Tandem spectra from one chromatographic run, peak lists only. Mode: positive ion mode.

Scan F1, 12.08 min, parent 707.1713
pico 224.063 intens. 0.04; pico 281.047 intens. 0.05; pico 359.005 intens. 0.03; pico 373.116 intens. 0.04; pico 381.829 intens. 0.03; pico 431.099 intens. 0.03; pico 515.937 intens. 0.03; pico 670.175 intens. 0.04; pico 704.480 intens. 0.04; pico 707.167 intens. 1.00

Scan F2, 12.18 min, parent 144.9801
pico 121.964 intens. 1.00; pico 123.962 intens. 0.07; pico 131.959 intens. 0.23; pico 144.980 intens. 0.37

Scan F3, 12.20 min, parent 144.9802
pico 121.964 intens. 1.00; pico 123.963 intens. 0.04; pico 131.960 intens. 0.16; pico 144.980 intens. 0.53

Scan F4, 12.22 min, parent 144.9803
pico 121.964 intens. 1.00; pico 123.962 intens. 0.05; pico 131.960 intens. 0.21; pico 144.980 intens. 0.34

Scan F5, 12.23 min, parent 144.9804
pico 121.964 intens. 1.00; pico 131.960 intens. 0.20; pico 144.980 intens. 0.31

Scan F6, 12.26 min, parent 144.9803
pico 121.965 intens. 1.00; pico 131.960 intens. 0.16; pico 144.981 intens. 0.24

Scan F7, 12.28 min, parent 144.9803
pico 121.964 intens. 1.00; pico 123.963 intens. 0.06; pico 131.961 intens. 0.18; pico 144.980 intens. 0.43

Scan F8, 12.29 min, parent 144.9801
pico 121.964 intens. 1.00; pico 131.960 intens. 0.18; pico 144.980 intens. 0.43

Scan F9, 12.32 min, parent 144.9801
pico 121.965 intens. 1.00; pico 123.958 intens. 0.05; pico 131.960 intens. 0.16; pico 144.980 intens. 0.41

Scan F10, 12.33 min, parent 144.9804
pico 121.964 intens. 1.00; pico 123.962 intens. 0.10; pico 131.959 intens. 0.18; pico 144.981 intens. 0.43

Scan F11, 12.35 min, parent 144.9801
pico 121.964 intens. 1.00; pico 123.963 intens. 0.08; pico 131.959 intens. 0.21; pico 144.980 intens. 0.36

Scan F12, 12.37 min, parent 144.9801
pico 121.964 intens. 1.00; pico 123.963 intens. 0.08; pico 131.960 intens. 0.20; pico 144.980 intens. 0.36

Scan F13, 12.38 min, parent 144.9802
pico 121.964 intens. 1.00; pico 123.963 intens. 0.07; pico 131.959 intens. 0.16; pico 133.959 intens. 0.06; pico 144.980 intens. 0.45

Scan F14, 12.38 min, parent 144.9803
pico 121.964 intens. 1.00; pico 123.963 intens. 0.05; pico 131.960 intens. 0.20; pico 144.980 intens. 0.34

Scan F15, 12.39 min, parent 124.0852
pico 83.061 intens. 0.03; pico 84.052 intens. 0.01; pico 107.059 intens. 0.01; pico 121.005 intens. 0.01; pico 124.085 intens. 1.00

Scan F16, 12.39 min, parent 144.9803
pico 121.965 intens. 1.00; pico 131.960 intens. 0.25; pico 144.979 intens. 0.32

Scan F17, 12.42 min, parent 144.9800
pico 121.964 intens. 1.00; pico 123.963 intens. 0.06; pico 131.960 intens. 0.23; pico 144.980 intens. 0.40

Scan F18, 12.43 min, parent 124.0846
pico 123.087 intens. 0.06; pico 123.962 intens. 0.12; pico 124.032 intens. 0.07; pico 124.085 intens. 1.00

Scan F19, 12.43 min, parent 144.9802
pico 121.963 intens. 1.00; pico 123.959 intens. 0.06; pico 131.960 intens. 0.15; pico 133.956 intens. 0.05; pico 144.980 intens. 0.40

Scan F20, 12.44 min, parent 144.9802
pico 121.963 intens. 1.00; pico 123.963 intens. 0.11; pico 131.960 intens. 0.21; pico 144.980 intens. 0.38

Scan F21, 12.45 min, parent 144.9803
pico 121.964 intens. 1.00; pico 123.963 intens. 0.09; pico 131.961 intens. 0.17; pico 144.981 intens. 0.29

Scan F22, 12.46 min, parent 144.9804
pico 121.964 intens. 1.00; pico 123.961 intens. 0.05; pico 131.960 intens. 0.19; pico 144.981 intens. 0.37

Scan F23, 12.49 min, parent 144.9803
pico 121.964 intens. 1.00; pico 131.960 intens. 0.21; pico 144.980 intens. 0.48

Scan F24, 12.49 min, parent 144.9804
pico 121.965 intens. 1.00; pico 123.962 intens. 0.07; pico 131.960 intens. 0.14; pico 144.981 intens. 0.41

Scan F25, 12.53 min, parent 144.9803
pico 121.964 intens. 1.00; pico 123.961 intens. 0.04; pico 131.960 intens. 0.15; pico 144.981 intens. 0.34

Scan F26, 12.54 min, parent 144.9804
pico 121.964 intens. 1.00; pico 123.963 intens. 0.06; pico 131.959 intens. 0.21; pico 144.980 intens. 0.48

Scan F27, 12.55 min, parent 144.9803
pico 121.964 intens. 1.00; pico 123.963 intens. 0.04; pico 131.960 intens. 0.33; pico 144.980 intens. 0.27

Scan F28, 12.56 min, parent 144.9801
pico 121.964 intens. 1.00; pico 123.961 intens. 0.05; pico 131.959 intens. 0.18; pico 144.980 intens. 0.30

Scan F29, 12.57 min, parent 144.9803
pico 121.964 intens. 1.00; pico 123.963 intens. 0.07; pico 131.959 intens. 0.22; pico 144.979 intens. 0.28

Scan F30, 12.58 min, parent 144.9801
pico 121.964 intens. 1.00; pico 123.962 intens. 0.08; pico 131.961 intens. 0.23; pico 144.980 intens. 0.31

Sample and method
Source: Citrus sinensis
Mass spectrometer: maXis 4G
Extract: ethanol
Strain: Valencia orange
Material: leaf
Title: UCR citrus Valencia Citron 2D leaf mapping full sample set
